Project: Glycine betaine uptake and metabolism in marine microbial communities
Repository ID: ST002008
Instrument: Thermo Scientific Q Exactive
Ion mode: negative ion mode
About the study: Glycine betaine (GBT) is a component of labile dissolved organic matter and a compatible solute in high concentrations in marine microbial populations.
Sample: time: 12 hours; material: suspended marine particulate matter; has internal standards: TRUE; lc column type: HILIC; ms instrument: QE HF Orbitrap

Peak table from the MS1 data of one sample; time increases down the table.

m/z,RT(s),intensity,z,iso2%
60.8694,569,2.4e5,-,-
282.0843,569,6.0e4,-,-
110.9248,570,2.8e5,-,-
148.8627,571,1.3e5,-,-
94.9559,571,5.0e4,-,-
146.8657,572,4.3e5,-,-
199.8043,572,3.8e5,-,-
144.8686,572,3.5e5,-,-
152.9948,572,1.1e5,-,-
201.8015,572,9.5e4,-,-
92.9587,573,2.0e5,-,-
191.0191,573,1.7e5,-,-
108.9362,573,1.0e5,-,-
169.0081,573,9.7e4,-,-
286.9120,574,1.3e5,-,-
208.9341,575,4.7e5,-,-
134.8824,575,3.9e5,-,-
159.9045,575,2.2e5,-,-
164.8385,575,1.4e5,-,-
152.8827,575,1.4e5,-,-
100.0028,575,9.7e4,-,-
166.8346,575,8.4e4,-,-
150.8856,575,8.0e4,-,-
284.2676,575,6.6e4,-,-
162.8416,575,2.2e5,-,-
187.0608,575,1.7e5,-,-
96.9762,575,1.2e5,-,-
172.0065,575,8.3e4,-,-
136.8905,577,8.9e5,-,-
169.8331,577,8.3e5,-,-
167.8358,577,8.1e5,-,-
174.8280,577,5.0e5,-,-
171.8304,577,4.3e5,-,-
135.8937,577,3.1e5,-,-
176.8252,577,1.9e5,-,-
132.8991,577,1.4e5,-,-
110.0347,577,1.2e5,-,-
157.0510,578,1.2e5,-,-
180.0658,578,7.4e4,-,-
60.8695,578,6.4e5,-,-
